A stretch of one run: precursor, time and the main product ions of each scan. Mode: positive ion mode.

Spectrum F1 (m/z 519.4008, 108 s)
| m/e | Intensity |
| ----- | ----- |
| 104.1078 | 12 |
| 105.1086 | 2 |
| 146.9818 | 8 |
| 313.2698 | 7 |
| 314.2762 | 9 |
| 459.2464 | 15 |
| 460.2504 | 100 |
| 461.2200 | 5 |
| 501.3864 | 17 |
| 519.4025 | 62 |

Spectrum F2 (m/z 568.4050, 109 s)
| m/e | Intensity |
| ----- | ----- |
| 104.1059 | 2 |
| 184.0731 | 24 |
| 492.3491 | 5 |
| 510.3553 | 100 |
| 568.4089 | 17 |

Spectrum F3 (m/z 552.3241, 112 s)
| m/e | Intensity |
| ----- | ----- |
| 88.1132 | 37 |
| 119.0844 | 5 |
| 184.0708 | 8 |
| 235.1456 | 2 |
| 237.1611 | 2 |
| 252.1336 | 3 |
| 472.3814 | 3 |
| 492.1648 | 7 |
| 493.2284 | 4 |
| 496.3406 | 2 |
| 509.2493 | 5 |
| 509.2666 | 12 |
| 535.3973 | 4 |
| 552.3185 | 100 |

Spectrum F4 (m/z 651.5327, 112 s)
| m/e | Intensity |
| ----- | ----- |
| 59.0638 | 13 |
| 143.1554 | 3 |
| 184.0744 | 6 |
| 185.0767 | 2 |
| 219.1774 | 6 |
| 468.1622 | 7 |
| 510.3465 | 2 |
| 511.3626 | 2 |
| 522.3508 | 2 |
| 539.2038 | 2 |
| 591.4694 | 3 |
| 595.2554 | 14 |
| 634.4115 | 3 |
| 651.5307 | 100 |

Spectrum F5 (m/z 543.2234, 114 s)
| m/e | Intensity |
| ----- | ----- |
| 280.9984 | 10 |
| 483.2042 | 3 |
| 487.1613 | 100 |
| 543.2247 | 48 |

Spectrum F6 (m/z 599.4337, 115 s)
| m/e | Intensity |
| ----- | ----- |
| 59.0626 | 4 |
| 163.1127 | 2 |
| 179.1070 | 2 |
| 184.0741 | 6 |
| 219.1743 | 9 |
| 319.1953 | 100 |
| 364.1823 | 4 |
| 470.2264 | 10 |
| 510.3449 | 2 |
| 511.3563 | 4 |
| 512.3628 | 12 |
| 526.2835 | 7 |
| 526.3051 | 3 |
| 599.4330 | 58 |

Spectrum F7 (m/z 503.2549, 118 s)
| m/e | Intensity |
| ----- | ----- |
| 83.0506 | 6 |
| 133.0683 | 6 |
| 175.0184 | 5 |
| 227.0465 | 7 |
| 228.9995 | 5 |
| 257.0585 | 4 |
| 257.0677 | 5 |
| 283.1157 | 13 |
| 313.1225 | 55 |
| 369.1898 | 11 |
| 400.0828 | 4 |
| 435.1697 | 7 |
| 447.1886 | 49 |
| 503.2518 | 100 |

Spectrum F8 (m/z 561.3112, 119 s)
| m/e | Intensity |
| ----- | ----- |
| 59.0635 | 13 |
| 227.2025 | 2 |
| 319.2227 | 2 |
| 502.2408 | 1 |
| 532.3291 | 1 |
| 561.3084 | 100 |

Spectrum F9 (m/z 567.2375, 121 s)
| m/e | Intensity |
| ----- | ----- |
| 59.0636 | 17 |
| 213.0492 | 4 |
| 259.0152 | 3 |
| 260.0088 | 3 |
| 465.1804 | 9 |
| 466.1884 | 9 |
| 466.2075 | 2 |
| 507.2646 | 3 |
| 508.2425 | 2 |
| 509.3735 | 6 |
| 526.2474 | 5 |
| 549.4528 | 7 |
| 565.5049 | 2 |
| 567.2385 | 100 |

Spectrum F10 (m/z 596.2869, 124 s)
| m/e | Intensity |
| ----- | ----- |
| 88.1141 | 31 |
| 184.0661 | 1 |
| 406.3873 | 1 |
| 417.1662 | 2 |
| 432.0974 | 2 |
| 499.0794 | 2 |
| 509.2975 | 2 |
| 536.2936 | 1 |
| 560.4700 | 3 |
| 560.4912 | 2 |
| 578.4897 | 3 |
| 578.5106 | 2 |
| 579.1846 | 1 |
| 596.2917 | 100 |

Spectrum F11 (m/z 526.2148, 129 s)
| m/e | Intensity |
| ----- | ----- |
| 184.0732 | 17 |
| 185.0758 | 8 |
| 186.0790 | 5 |
| 223.0537 | 3 |
| 279.1134 | 2 |
| 321.0374 | 3 |
| 327.2037 | 3 |
| 335.1747 | 3 |
| 397.0651 | 3 |
| 453.1206 | 12 |
| 509.1850 | 100 |
| 526.2133 | 7 |

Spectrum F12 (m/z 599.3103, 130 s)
| m/e | Intensity |
| ----- | ----- |
| 69.0478 | 7 |
| 111.0927 | 5 |
| 119.0845 | 13 |
| 219.1738 | 6 |
| 397.2024 | 7 |
| 411.1577 | 4 |
| 411.1856 | 7 |
| 510.3994 | 4 |
| 531.2719 | 51 |
| 539.3342 | 13 |
| 564.4789 | 4 |
| 581.4500 | 9 |
| 582.2480 | 11 |
| 599.3071 | 100 |

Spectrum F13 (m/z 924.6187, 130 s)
| m/e | Intensity |
| ----- | ----- |
| 177.1112 | 2 |
| 195.1227 | 36 |
| 377.3237 | 75 |
| 394.3516 | 100 |
| 487.2825 | 2 |
| 531.2743 | 5 |
| 546.3555 | 23 |
| 547.3631 | 6 |
| 548.3079 | 3 |
| 554.2605 | 4 |
| 804.3773 | 3 |
| 847.6060 | 4 |
| 864.5961 | 11 |
| 924.6055 | 7 |

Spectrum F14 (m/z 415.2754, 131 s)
| m/e | Intensity |
| ----- | ----- |
| 119.0869 | 3 |
| 295.1952 | 100 |
| 313.2081 | 2 |
| 355.2173 | 15 |
| 355.2538 | 4 |
| 415.2801 | 10 |

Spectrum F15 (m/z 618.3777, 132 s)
| m/e | Intensity |
| ----- | ----- |
| 88.1138 | 24 |
| 119.0872 | 1 |
| 339.2515 | 1 |
| 524.3748 | 1 |
| 531.2811 | 2 |
| 618.3774 | 100 |

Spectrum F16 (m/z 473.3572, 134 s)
| m/e | Intensity |
| ----- | ----- |
| 59.0644 | 8 |
| 217.0387 | 1 |
| 295.1950 | 58 |
| 311.1789 | 4 |
| 313.2061 | 4 |
| 353.1573 | 7 |
| 353.2408 | 17 |
| 355.2184 | 11 |
| 413.1879 | 4 |
| 413.2094 | 2 |
| 413.2489 | 3 |
| 413.2599 | 7 |
| 413.2824 | 4 |
| 473.3609 | 100 |

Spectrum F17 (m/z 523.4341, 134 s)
| m/e | Intensity |
| ----- | ----- |
| 59.0641 | 49 |
| 104.1110 | 28 |
| 184.0731 | 74 |
| 185.0776 | 27 |
| 431.3658 | 19 |
| 463.2995 | 26 |
| 465.3402 | 26 |
| 469.4107 | 13 |
| 487.4199 | 40 |
| 505.3582 | 25 |
| 505.4304 | 100 |
| 505.4671 | 13 |
| 506.3593 | 22 |
| 506.3959 | 18 |

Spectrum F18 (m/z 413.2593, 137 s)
| m/e | Intensity |
| ----- | ----- |
| 59.0665 | 14 |
| 295.1757 | 31 |
| 295.1953 | 100 |
| 301.1441 | 78 |
| 395.3478 | 53 |

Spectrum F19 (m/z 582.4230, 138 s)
| m/e | Intensity |
| ----- | ----- |
| 104.1080 | 2 |
| 184.0737 | 11 |
| 506.3603 | 7 |
| 524.3724 | 100 |
| 582.4265 | 12 |

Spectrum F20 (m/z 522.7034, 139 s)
| m/e | Intensity |
| ----- | ----- |
| 184.0689 | 60 |
| 504.3446 | 45 |
| 504.4173 | 100 |
| 505.4234 | 30 |

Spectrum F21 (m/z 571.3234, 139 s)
| m/e | Intensity |
| ----- | ----- |
| 59.0647 | 100 |
| 89.0591 | 33 |
| 184.0729 | 71 |
| 299.2490 | 61 |
| 371.2279 | 51 |
| 451.3117 | 56 |
| 455.1518 | 19 |
| 511.2165 | 40 |
| 517.4583 | 40 |
| 554.3428 | 21 |

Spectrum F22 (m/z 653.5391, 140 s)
| m/e | Intensity |
| ----- | ----- |
| 59.0635 | 10 |
| 123.0937 | 7 |
| 184.0711 | 6 |
| 185.0809 | 1 |
| 186.0813 | 1 |
| 524.3716 | 11 |
| 525.3773 | 8 |
| 525.3995 | 4 |
| 546.3417 | 2 |
| 547.3730 | 2 |
| 580.2277 | 3 |
| 636.2932 | 18 |
| 653.5452 | 100 |

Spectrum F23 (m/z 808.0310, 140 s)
| m/e | Intensity |
| ----- | ----- |
| 487.2812 | 24 |
| 546.3524 | 100 |
| 547.3588 | 2 |
| 808.0350 | 18 |

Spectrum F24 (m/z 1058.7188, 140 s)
| m/e | Intensity |
| ----- | ----- |
| 487.2831 | 2 |
| 506.3651 | 1 |
| 524.3715 | 12 |
| 525.3685 | 1 |
| 546.3536 | 11 |
| 797.0392 | 1 |
| 1047.7344 | 48 |
| 1048.7396 | 3 |
| 1058.7179 | 100 |

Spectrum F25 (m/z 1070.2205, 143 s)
| m/e | Intensity |
| ----- | ----- |
| 104.1074 | 2 |
| 487.2785 | 24 |
| 488.2809 | 6 |
| 546.3525 | 100 |
| 547.3550 | 42 |
| 805.0271 | 5 |
| 1070.2158 | 97 |

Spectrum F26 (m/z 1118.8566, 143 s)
| m/e | Intensity |
| ----- | ----- |
| 524.3713 | 100 |
| 525.3728 | 3 |
| 546.3535 | 15 |

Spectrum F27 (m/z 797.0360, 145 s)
| m/e | Intensity |
| ----- | ----- |
| 104.1094 | 3 |
| 184.0734 | 6 |
| 487.2775 | 18 |
| 506.3570 | 6 |
| 524.3679 | 76 |
| 546.3538 | 100 |
| 547.3538 | 5 |
| 785.4407 | 2 |
| 797.0386 | 43 |

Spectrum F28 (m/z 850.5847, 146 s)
| m/e | Intensity |
| ----- | ----- |
| 465.2356 | 13 |
| 487.2803 | 10 |
| 546.3532 | 56 |
| 568.3307 | 6 |
| 791.4443 | 1 |
| 850.5891 | 100 |

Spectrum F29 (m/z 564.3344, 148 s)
| m/e | Intensity |
| ----- | ----- |
| 219.1747 | 25 |
| 235.1494 | 17 |
| 237.1751 | 50 |
| 313.1397 | 15 |
| 331.1488 | 42 |
| 378.1125 | 16 |
| 493.4031 | 18 |
| 504.2208 | 29 |
| 504.2994 | 52 |
| 505.2498 | 31 |
| 511.4277 | 17 |
| 529.4227 | 100 |
| 547.2853 | 16 |
| 547.4301 | 69 |

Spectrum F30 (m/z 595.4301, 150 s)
| m/e | Intensity |
| ----- | ----- |
| 185.1196 | 3 |
| 279.2338 | 5 |
| 316.2049 | 5 |
| 391.3354 | 3 |
| 405.3734 | 9 |
| 435.3439 | 6 |
| 524.4620 | 3 |
| 535.2467 | 4 |
| 541.4586 | 8 |
| 559.4741 | 23 |
| 560.4729 | 16 |
| 577.4821 | 37 |
| 578.4797 | 8 |
| 595.4327 | 100 |

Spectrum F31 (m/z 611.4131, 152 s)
| m/e | Intensity |
| ----- | ----- |
| 59.0644 | 2 |
| 155.1086 | 2 |
| 157.1004 | 1 |
| 184.0706 | 1 |
| 219.1744 | 2 |
| 278.2175 | 6 |
| 279.2337 | 9 |
| 280.2369 | 10 |
| 356.0590 | 4 |
| 524.3647 | 7 |
| 576.4672 | 15 |
| 576.4989 | 6 |
| 594.4781 | 11 |
| 611.4164 | 100 |

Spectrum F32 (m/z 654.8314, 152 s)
| m/e | Intensity |
| ----- | ----- |
| 337.0241 | 5 |
| 393.0874 | 5 |
| 469.1183 | 3 |
| 525.1813 | 15 |
| 526.1841 | 6 |
| 581.2438 | 51 |
| 582.2480 | 23 |
| 637.3059 | 100 |
| 638.3104 | 74 |

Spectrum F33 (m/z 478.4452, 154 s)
| m/e | Intensity |
| ----- | ----- |
| 88.0795 | 5 |
| 88.1143 | 99 |
| 418.1814 | 14 |
| 443.3427 | 14 |
| 461.1786 | 6 |
| 478.4413 | 100 |

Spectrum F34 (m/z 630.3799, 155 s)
| m/e | Intensity |
| ----- | ----- |
| 100.1138 | 8 |
| 119.0869 | 11 |
| 133.0648 | 4 |
| 243.1010 | 1 |
| 261.1189 | 1 |
| 263.1309 | 4 |
| 307.1229 | 3 |
| 355.0724 | 2 |
| 397.2018 | 9 |
| 411.1644 | 1 |
| 411.1853 | 4 |
| 531.2725 | 69 |
| 630.3798 | 100 |

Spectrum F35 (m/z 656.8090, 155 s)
| m/e | Intensity |
| ----- | ----- |
| 525.1810 | 10 |
| 526.1858 | 4 |
| 527.1868 | 6 |
| 581.2461 | 39 |
| 582.2532 | 6 |
| 583.2515 | 29 |
| 584.2538 | 5 |
| 637.3082 | 100 |
| 638.3088 | 5 |
| 639.3141 | 75 |
| 640.3183 | 18 |
| 648.2997 | 3 |
| 654.3347 | 13 |
| 656.8107 | 23 |

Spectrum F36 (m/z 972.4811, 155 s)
| m/e | Intensity |
| ----- | ----- |
| 525.1807 | 3 |
| 581.2429 | 20 |
| 637.3051 | 100 |
| 638.3115 | 11 |
| 654.3327 | 35 |
| 655.3363 | 3 |
| 972.4816 | 20 |

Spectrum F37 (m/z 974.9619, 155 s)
| m/e | Intensity |
| ----- | ----- |
| 525.1808 | 2 |
| 581.2423 | 18 |
| 582.2517 | 2 |
| 637.3076 | 100 |
| 638.3091 | 18 |
| 639.3154 | 7 |
| 640.3221 | 4 |
| 654.3350 | 18 |
| 655.3446 | 3 |
| 659.2899 | 73 |
| 660.2932 | 5 |
| 966.4457 | 4 |
| 974.9601 | 58 |

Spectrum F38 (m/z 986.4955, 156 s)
| m/e | Intensity |
| ----- | ----- |
| 525.1848 | 2 |
| 581.2474 | 14 |
| 637.3047 | 100 |
| 638.2996 | 7 |
| 654.3334 | 17 |
| 659.2891 | 5 |
| 676.2628 | 3 |
| 682.3635 | 93 |
| 683.3700 | 5 |
| 986.5000 | 23 |

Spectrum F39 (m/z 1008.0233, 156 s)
| m/e | Intensity |
| ----- | ----- |
| 88.1129 | 7 |
| 525.1794 | 2 |
| 581.2475 | 13 |
| 582.2507 | 4 |
| 637.3083 | 100 |
| 638.3110 | 46 |
| 654.3154 | 4 |
| 654.3386 | 16 |
| 655.3340 | 10 |
| 682.3622 | 3 |
| 695.3543 | 2 |
| 724.4085 | 72 |
| 725.4135 | 39 |
| 1008.0220 | 14 |

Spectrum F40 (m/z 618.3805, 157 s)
| m/e | Intensity |
| ----- | ----- |
| 88.0763 | 1 |
| 88.1131 | 33 |
| 119.0859 | 2 |
| 263.1264 | 1 |
| 337.2312 | 1 |
| 338.2400 | 1 |
| 339.2501 | 2 |
| 340.2534 | 2 |
| 397.1999 | 1 |
| 531.2729 | 6 |
| 559.1778 | 1 |
| 618.3751 | 100 |

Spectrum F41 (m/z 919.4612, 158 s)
| m/e | Intensity |
| ----- | ----- |
| 119.0870 | 4 |
| 337.0233 | 3 |
| 525.1827 | 3 |
| 531.2736 | 66 |
| 548.3002 | 8 |
| 581.2391 | 23 |
| 582.2435 | 9 |
| 637.3042 | 100 |
| 638.3058 | 38 |
| 654.3201 | 4 |
| 654.3426 | 10 |
| 659.2797 | 7 |
| 682.3475 | 3 |
| 919.4612 | 9 |

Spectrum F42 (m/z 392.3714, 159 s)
| m/e | Intensity |
| ----- | ----- |
| 113.1338 | 2 |
| 149.0239 | 66 |
| 150.0271 | 36 |
| 151.0981 | 11 |
| 167.0371 | 6 |
| 168.0412 | 7 |
| 271.9348 | 6 |
| 271.9482 | 5 |
| 279.1575 | 3 |
| 280.1691 | 8 |
| 309.2361 | 4 |
| 347.3251 | 3 |
| 357.3217 | 7 |
| 392.3721 | 100 |

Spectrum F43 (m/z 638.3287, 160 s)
| m/e | Intensity |
| ----- | ----- |
| 337.0244 | 5 |
| 338.0282 | 3 |
| 393.0888 | 5 |
| 394.0924 | 4 |
| 470.1220 | 4 |
| 525.1774 | 9 |
| 526.1826 | 26 |
| 581.2434 | 14 |
| 582.2457 | 100 |

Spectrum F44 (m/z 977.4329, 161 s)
| m/e | Intensity |
| ----- | ----- |
| 369.3154 | 5 |
| 531.2821 | 3 |
| 553.2559 | 3 |
| 655.3207 | 2 |
| 659.2921 | 100 |
| 660.2873 | 2 |
| 675.2599 | 3 |
| 917.3901 | 2 |

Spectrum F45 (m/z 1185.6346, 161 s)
| m/e | Intensity |
| ----- | ----- |
| 119.0864 | 4 |
| 263.1252 | 2 |
| 397.2030 | 7 |
| 398.2040 | 3 |
| 411.1777 | 4 |
| 531.2755 | 95 |
| 532.2773 | 100 |
| 548.2978 | 7 |
| 549.3041 | 8 |
| 581.2437 | 3 |
| 637.3081 | 19 |
| 638.3092 | 21 |
| 654.3315 | 7 |
| 655.3315 | 9 |

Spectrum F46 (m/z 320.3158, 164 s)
| m/e | Intensity |
| ----- | ----- |
| 57.0748 | 3 |
| 71.0909 | 3 |
| 89.0619 | 40 |
| 102.1300 | 10 |
| 107.0717 | 100 |
| 115.0725 | 3 |
| 158.9919 | 2 |
| 303.2900 | 55 |
| 320.3161 | 20 |

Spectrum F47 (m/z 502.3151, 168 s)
| m/e | Intensity |
| ----- | ----- |
| 88.0806 | 1 |
| 88.1135 | 24 |
| 121.0614 | 1 |
| 281.0526 | 1 |
| 291.2325 | 1 |
| 359.1954 | 2 |
| 361.2715 | 2 |
| 361.2809 | 3 |
| 443.2636 | 2 |
| 453.2517 | 1 |
| 466.3043 | 2 |
| 485.3557 | 6 |
| 502.3172 | 100 |

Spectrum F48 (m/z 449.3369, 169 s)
| m/e | Intensity |
| ----- | ----- |
| 59.0635 | 100 |
| 414.3442 | 27 |
| 431.3539 | 36 |
| 431.3686 | 27 |

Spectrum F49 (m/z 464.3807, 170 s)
| m/e | Intensity |
| ----- | ----- |
| 74.0981 | 8 |
| 88.1150 | 4 |
| 107.9649 | 1 |
| 179.0645 | 4 |
| 184.0671 | 5 |
| 223.0563 | 6 |
| 363.1700 | 7 |
| 447.3464 | 8 |
| 464.3862 | 100 |

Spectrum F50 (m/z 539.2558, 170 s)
| m/e | Intensity |
| ----- | ----- |
| 107.0474 | 7 |
| 131.0472 | 3 |
| 131.0824 | 7 |
| 133.0619 | 3 |
| 141.0733 | 3 |
| 144.0554 | 4 |
| 159.0804 | 38 |
| 175.0153 | 13 |
| 184.0755 | 7 |
| 231.0740 | 12 |
| 253.1213 | 3 |
| 483.1397 | 3 |
| 483.1894 | 24 |
| 539.2565 | 100 |

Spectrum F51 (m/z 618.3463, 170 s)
| m/e | Intensity |
| ----- | ----- |
| 88.0764 | 3 |
| 88.1131 | 100 |
| 337.2342 | 3 |
| 531.2758 | 8 |
| 531.3024 | 2 |

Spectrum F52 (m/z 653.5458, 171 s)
| m/e | Intensity |
| ----- | ----- |
| 59.0635 | 9 |
| 123.0922 | 2 |
| 219.1746 | 11 |
| 309.2794 | 11 |
| 310.2817 | 16 |
| 321.2399 | 4 |
| 373.1843 | 2 |
| 580.2203 | 6 |
| 580.3467 | 2 |
| 593.3557 | 2 |
| 636.2910 | 9 |
| 636.4756 | 7 |
| 637.3240 | 5 |
| 653.5417 | 100 |

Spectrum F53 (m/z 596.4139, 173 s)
| m/e | Intensity |
| ----- | ----- |
| 137.0609 | 18 |
| 279.2332 | 15 |
| 318.2148 | 10 |
| 403.3509 | 57 |
| 445.2856 | 9 |
| 536.2814 | 5 |
| 536.3831 | 7 |
| 543.3692 | 15 |
| 543.4815 | 25 |
| 560.4657 | 6 |
| 561.4858 | 100 |
| 578.4786 | 5 |
| 579.4898 | 26 |
| 596.4063 | 92 |

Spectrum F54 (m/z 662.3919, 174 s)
| m/e | Intensity |
| ----- | ----- |
| 88.1138 | 17 |
| 132.1354 | 2 |
| 600.7467 | 2 |
| 602.1469 | 1 |
| 618.2980 | 3 |
| 662.3969 | 100 |

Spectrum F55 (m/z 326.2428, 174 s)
| m/e | Intensity |
| ----- | ----- |
| 88.1121 | 57 |
| 89.1156 | 4 |
| 171.1111 | 31 |
| 183.0748 | 19 |
| 183.1088 | 16 |
| 225.1611 | 7 |
| 266.1395 | 31 |
| 284.1560 | 24 |
| 309.2242 | 100 |
| 326.2406 | 60 |

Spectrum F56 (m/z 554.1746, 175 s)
| m/e | Intensity |
| ----- | ----- |
| 207.0321 | 11 |
| 223.0638 | 26 |
| 266.9984 | 23 |
| 281.0512 | 21 |
| 297.0837 | 6 |
| 341.0212 | 6 |
| 355.0709 | 70 |
| 371.1017 | 100 |
| 420.1929 | 5 |
| 429.0905 | 4 |
| 445.1234 | 3 |
| 519.1373 | 5 |
| 537.1390 | 8 |
| 554.1785 | 27 |

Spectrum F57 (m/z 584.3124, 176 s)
| m/e | Intensity |
| ----- | ----- |
| 107.0496 | 3 |
| 159.0813 | 15 |
| 175.0133 | 7 |
| 219.1749 | 4 |
| 220.1780 | 6 |
| 231.0802 | 6 |
| 351.1928 | 5 |
| 373.0959 | 3 |
| 483.1976 | 18 |
| 521.3702 | 3 |
| 539.2567 | 84 |
| 549.4519 | 7 |
| 567.4531 | 5 |
| 584.3151 | 100 |

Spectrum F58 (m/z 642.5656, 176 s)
| m/e | Intensity |
| ----- | ----- |
| 111.0936 | 2 |
| 245.2246 | 4 |
| 263.2398 | 7 |
| 281.2488 | 27 |
| 299.2584 | 7 |
| 317.2717 | 16 |
| 361.2360 | 3 |
| 362.2296 | 2 |
| 579.4976 | 3 |
| 597.5244 | 2 |
| 607.5352 | 2 |
| 624.4271 | 2 |
| 625.4796 | 2 |
| 642.5673 | 100 |

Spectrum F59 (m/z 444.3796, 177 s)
| m/e | Intensity |
| ----- | ----- |
| 59.0634 | 26 |
| 324.2271 | 1 |
| 325.3043 | 5 |
| 347.1930 | 4 |
| 361.1895 | 3 |
| 363.3009 | 3 |
| 381.3680 | 3 |
| 381.3799 | 8 |
| 399.2521 | 11 |
| 408.3833 | 7 |
| 409.3736 | 7 |
| 427.2412 | 8 |
| 427.3667 | 6 |
| 444.3795 | 100 |

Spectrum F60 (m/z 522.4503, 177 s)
| m/e | Intensity |
| ----- | ----- |
| 149.1361 | 5 |
| 184.0703 | 42 |
| 240.2319 | 8 |
| 265.2226 | 5 |
| 349.3166 | 6 |
| 451.4025 | 27 |
| 468.3835 | 19 |
| 469.4036 | 64 |
| 487.4139 | 58 |
| 504.3518 | 8 |
| 504.4166 | 9 |
| 505.3005 | 4 |
| 505.4221 | 100 |
| 522.4510 | 49 |

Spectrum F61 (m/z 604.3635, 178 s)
| m/e | Intensity |
| ----- | ----- |
| 59.0655 | 1 |
| 74.0992 | 22 |
| 119.0875 | 4 |
| 263.1427 | 3 |
| 323.2779 | 6 |
| 435.1682 | 4 |
| 436.1824 | 8 |
| 531.2736 | 25 |
| 544.3352 | 1 |
| 545.2889 | 2 |
| 569.4506 | 3 |
| 587.3031 | 3 |
| 587.3356 | 15 |
| 604.3575 | 100 |

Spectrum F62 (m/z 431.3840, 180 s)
| m/e | Intensity |
| ----- | ----- |
| 55.0591 | 2 |
| 81.0733 | 3 |
| 95.0891 | 3 |
| 111.0852 | 1 |
| 128.1068 | 2 |
| 173.1326 | 6 |
| 175.1423 | 3 |
| 191.1463 | 9 |
| 209.1517 | 2 |
| 209.1762 | 4 |
| 226.1819 | 4 |
| 228.1947 | 8 |
| 244.1936 | 20 |
| 431.3864 | 100 |

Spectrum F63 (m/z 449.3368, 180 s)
| m/e | Intensity |
| ----- | ----- |
| 59.0634 | 100 |
| 366.2419 | 10 |

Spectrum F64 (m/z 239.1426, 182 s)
| m/e | Intensity |
| ----- | ----- |
| 59.0513 | 21 |
| 77.0409 | 52 |
| 84.0841 | 44 |
| 105.0325 | 32 |
| 110.0258 | 26 |
| 127.0511 | 95 |
| 137.0919 | 26 |
| 138.0927 | 20 |
| 152.0692 | 52 |
| 155.0411 | 42 |
| 163.0756 | 100 |
| 169.0880 | 36 |
| 197.0891 | 70 |
| 197.1016 | 24 |

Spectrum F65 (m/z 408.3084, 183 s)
| m/e | Intensity |
| ----- | ----- |
| 57.0725 | 5 |
| 71.0877 | 4 |
| 81.0204 | 7 |
| 113.1324 | 3 |
| 149.0223 | 100 |
| 167.0300 | 16 |
| 195.1216 | 7 |
| 221.1822 | 15 |
| 250.1788 | 22 |
| 261.1503 | 6 |
| 266.1756 | 19 |
| 279.1569 | 6 |
| 391.2810 | 52 |
| 408.3050 | 38 |

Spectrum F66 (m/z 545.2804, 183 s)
| m/e | Intensity |
| ----- | ----- |
| 59.0665 | 7 |
| 119.0824 | 7 |
| 119.0910 | 7 |
| 131.0278 | 10 |
| 133.0991 | 18 |
| 165.0273 | 11 |
| 183.0381 | 34 |
| 229.0040 | 57 |
| 265.1685 | 14 |
| 379.1073 | 17 |
| 435.1684 | 100 |
| 435.1887 | 20 |
| 485.1245 | 19 |
| 545.2773 | 90 |

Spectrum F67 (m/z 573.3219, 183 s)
| m/e | Intensity |
| ----- | ----- |
| 119.0848 | 12 |
| 133.0608 | 8 |
| 133.1038 | 9 |
| 161.1320 | 24 |
| 263.1250 | 7 |
| 380.3477 | 3 |
| 397.2029 | 6 |
| 411.1817 | 9 |
| 439.2564 | 14 |
| 473.3649 | 3 |
| 502.4648 | 8 |
| 555.4374 | 4 |
| 556.3067 | 5 |
| 573.3193 | 100 |

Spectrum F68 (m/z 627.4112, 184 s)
| m/e | Intensity |
| ----- | ----- |
| 59.0683 | 6 |
| 167.0679 | 4 |
| 219.1749 | 100 |
| 433.3611 | 9 |
| 434.3687 | 31 |
| 567.3754 | 9 |
| 574.5021 | 3 |
| 610.3932 | 36 |
| 610.4224 | 3 |

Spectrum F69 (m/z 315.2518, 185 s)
| m/e | Intensity |
| ----- | ----- |
| 59.0628 | 8 |
| 83.0844 | 10 |
| 84.0902 | 19 |
| 88.1137 | 34 |
| 88.1218 | 29 |
| 91.0581 | 30 |
| 92.0561 | 30 |
| 149.0195 | 51 |
| 149.1393 | 38 |
| 255.1040 | 100 |
| 279.2293 | 26 |
| 298.1754 | 90 |
| 298.2034 | 18 |
| 298.2813 | 54 |

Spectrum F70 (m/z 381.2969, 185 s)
| m/e | Intensity |
| ----- | ----- |
| 102.1308 | 3 |
| 197.1444 | 4 |
| 277.1831 | 1 |
| 323.2278 | 68 |
| 339.1935 | 6 |
| 381.2949 | 100 |

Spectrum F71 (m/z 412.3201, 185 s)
| m/e | Intensity |
| ----- | ----- |
| 89.0595 | 3 |
| 100.1104 | 4 |
| 107.0701 | 3 |
| 275.2568 | 27 |
| 330.2486 | 21 |
| 351.3018 | 13 |
| 352.3123 | 100 |
| 352.3341 | 2 |
| 371.1622 | 7 |
| 377.3336 | 14 |
| 395.3109 | 5 |
| 395.3477 | 10 |
| 412.3194 | 13 |

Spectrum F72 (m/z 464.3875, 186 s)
| m/e | Intensity |
| ----- | ----- |
| 74.1025 | 2 |
| 133.0822 | 5 |
| 405.2244 | 12 |
| 418.3666 | 6 |
| 431.0996 | 9 |
| 446.3326 | 9 |
| 446.3639 | 12 |
| 464.3928 | 100 |

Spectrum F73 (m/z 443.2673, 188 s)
| m/e | Intensity |
| ----- | ----- |
| 309.2078 | 38 |
| 323.2258 | 100 |
| 341.2363 | 4 |
| 383.2430 | 19 |
| 383.2636 | 7 |
| 383.2888 | 2 |

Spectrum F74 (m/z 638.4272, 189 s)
| m/e | Intensity |
| ----- | ----- |
| 59.0637 | 17 |
| 219.1809 | 1 |
| 337.0258 | 1 |
| 363.1830 | 2 |
| 419.2453 | 1 |
| 526.1816 | 1 |
| 581.2239 | 1 |
| 582.2427 | 8 |
| 593.3569 | 14 |
| 620.3051 | 2 |
| 620.3676 | 1 |
| 621.3113 | 13 |
| 621.3759 | 1 |
| 638.4258 | 100 |

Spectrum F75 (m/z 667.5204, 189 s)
| m/e | Intensity |
| ----- | ----- |
| 309.2102 | 22 |
| 323.2265 | 21 |
| 341.2415 | 1 |
| 383.2451 | 4 |
| 607.3890 | 1 |
| 607.4970 | 14 |
| 649.5048 | 1 |
| 667.5180 | 100 |

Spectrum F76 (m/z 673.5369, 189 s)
| m/e | Intensity |
| ----- | ----- |
| 329.2426 | 100 |
| 367.2826 | 16 |
| 389.2639 | 6 |
| 613.4991 | 3 |
| 673.5325 | 66 |

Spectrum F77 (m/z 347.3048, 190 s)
| m/e | Intensity |
| ----- | ----- |
| 57.0764 | 8 |
| 67.0575 | 8 |
| 71.0889 | 6 |
| 98.9858 | 18 |
| 133.0665 | 7 |
| 143.1586 | 11 |
| 174.9928 | 8 |
| 254.2608 | 7 |
| 255.2565 | 10 |
| 312.2907 | 11 |
| 327.2878 | 11 |
| 329.2928 | 100 |
| 330.0035 | 22 |
| 330.0223 | 22 |

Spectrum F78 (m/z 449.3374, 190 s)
| m/e | Intensity |
| ----- | ----- |
| 59.0630 | 27 |
| 104.9933 | 6 |
| 164.9706 | 2 |
| 315.2254 | 11 |
| 315.2380 | 2 |
| 367.2831 | 100 |
| 389.2614 | 36 |
| 403.3653 | 2 |
| 432.3348 | 7 |
| 449.3430 | 83 |

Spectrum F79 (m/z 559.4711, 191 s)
| m/e | Intensity |
| ----- | ----- |
| 93.0692 | 1 |
| 161.1273 | 1 |
| 187.1451 | 2 |
| 243.0176 | 3 |
| 245.2276 | 2 |
| 275.2752 | 2 |
| 353.1348 | 3 |
| 431.3859 | 1 |
| 439.2722 | 4 |
| 499.3165 | 2 |
| 500.3389 | 12 |
| 541.4226 | 3 |
| 541.4530 | 12 |
| 559.4706 | 100 |

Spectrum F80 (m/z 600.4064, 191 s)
| m/e | Intensity |
| ----- | ----- |
| 133.0880 | 4 |
| 219.1754 | 53 |
| 220.1788 | 75 |
| 221.1819 | 56 |
| 222.1865 | 16 |
| 321.2381 | 3 |
| 415.2601 | 12 |
| 480.2262 | 5 |
| 540.2451 | 5 |
| 547.5483 | 5 |
| 583.3904 | 12 |
| 583.4520 | 3 |
| 598.5541 | 6 |
| 600.4106 | 100 |

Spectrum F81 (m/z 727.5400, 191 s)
| m/e | Intensity |
| ----- | ----- |
| 309.2120 | 15 |
| 323.2271 | 14 |
| 383.2510 | 8 |
| 443.2718 | 17 |
| 607.4975 | 15 |
| 667.5193 | 100 |
| 727.5425 | 9 |

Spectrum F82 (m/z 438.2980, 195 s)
| m/e | Intensity |
| ----- | ----- |
| 113.0006 | 15 |
| 169.0263 | 82 |
| 421.2715 | 100 |
| 438.2988 | 23 |

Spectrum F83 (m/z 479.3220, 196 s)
| m/e | Intensity |
| ----- | ----- |
| 59.0633 | 28 |
| 88.0782 | 2 |
| 88.1139 | 81 |
| 89.1169 | 16 |
| 396.2332 | 2 |
| 413.2623 | 2 |
| 420.2133 | 3 |
| 443.3918 | 2 |
| 479.3246 | 100 |

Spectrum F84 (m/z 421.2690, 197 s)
| m/e | Intensity |
| ----- | ----- |
| 112.9994 | 19 |
| 143.1568 | 4 |
| 169.0273 | 80 |
| 198.9624 | 2 |
| 240.9858 | 4 |
| 256.9798 | 5 |
| 256.9998 | 5 |
| 295.9965 | 2 |
| 321.1430 | 3 |
| 326.0264 | 9 |
| 421.2698 | 100 |

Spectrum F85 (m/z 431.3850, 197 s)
| m/e | Intensity |
| ----- | ----- |
| 88.1095 | 10 |
| 121.1058 | 2 |
| 147.1168 | 5 |
| 161.0354 | 12 |
| 161.0408 | 5 |
| 209.1572 | 3 |
| 311.1478 | 8 |
| 371.2275 | 4 |
| 431.3889 | 100 |

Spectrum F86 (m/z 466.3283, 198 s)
| m/e | Intensity |
| ----- | ----- |
| 183.1238 | 3 |
| 209.0214 | 7 |
| 225.0583 | 4 |
| 281.1746 | 3 |
| 323.2223 | 5 |
| 379.2285 | 4 |
| 406.2301 | 25 |
| 421.2656 | 7 |
| 431.0783 | 21 |
| 431.1016 | 3 |
| 448.2758 | 3 |
| 449.1121 | 6 |
| 449.1352 | 13 |
| 466.3315 | 100 |

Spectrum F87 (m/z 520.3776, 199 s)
| m/e | Intensity |
| ----- | ----- |
| 88.1113 | 20 |
| 100.1141 | 68 |
| 177.1183 | 11 |
| 184.0720 | 100 |
| 219.1763 | 12 |
| 437.2522 | 38 |
| 467.3716 | 72 |
| 485.4029 | 71 |
| 502.3257 | 31 |
| 503.2910 | 37 |
| 503.3164 | 67 |
| 503.4029 | 58 |

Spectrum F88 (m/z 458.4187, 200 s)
| m/e | Intensity |
| ----- | ----- |
| 59.0627 | 3 |
| 88.1138 | 100 |
| 95.0864 | 4 |
| 173.0443 | 2 |
| 281.2444 | 5 |
| 338.2014 | 14 |
| 339.3211 | 10 |
| 398.2652 | 6 |
| 398.2936 | 14 |
| 405.3061 | 4 |
| 441.3300 | 8 |
| 458.4211 | 53 |

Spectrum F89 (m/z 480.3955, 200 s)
| m/e | Intensity |
| ----- | ----- |
| 59.0647 | 17 |
| 59.0722 | 3 |
| 88.1140 | 100 |
| 89.1164 | 45 |
| 213.1626 | 4 |
| 249.1262 | 3 |
| 339.2899 | 4 |
| 420.2133 | 16 |
| 421.2848 | 25 |
| 427.3534 | 9 |
| 445.3538 | 4 |
| 445.3802 | 7 |
| 463.3795 | 6 |
| 480.3986 | 89 |

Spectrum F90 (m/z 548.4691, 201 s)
| m/e | Intensity |
| ----- | ----- |
| 119.0872 | 41 |
| 133.0626 | 8 |
| 181.1238 | 7 |
| 251.2007 | 15 |
| 263.1302 | 12 |
| 279.2321 | 20 |
| 307.1239 | 10 |
| 397.2050 | 25 |
| 513.4308 | 11 |
| 531.2531 | 18 |
| 531.2778 | 100 |
| 531.4326 | 48 |
| 531.4590 | 7 |
| 548.4678 | 31 |

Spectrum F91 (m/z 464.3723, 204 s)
| m/e | Intensity |
| ----- | ----- |
| 74.0982 | 100 |
| 84.0808 | 4 |
| 88.1116 | 4 |
| 149.0217 | 7 |
| 223.0561 | 9 |
| 223.0740 | 2 |
| 341.0187 | 13 |
| 343.0248 | 16 |
| 404.2572 | 9 |
| 446.3645 | 14 |
| 446.3779 | 9 |
| 447.1058 | 9 |
| 447.1685 | 3 |

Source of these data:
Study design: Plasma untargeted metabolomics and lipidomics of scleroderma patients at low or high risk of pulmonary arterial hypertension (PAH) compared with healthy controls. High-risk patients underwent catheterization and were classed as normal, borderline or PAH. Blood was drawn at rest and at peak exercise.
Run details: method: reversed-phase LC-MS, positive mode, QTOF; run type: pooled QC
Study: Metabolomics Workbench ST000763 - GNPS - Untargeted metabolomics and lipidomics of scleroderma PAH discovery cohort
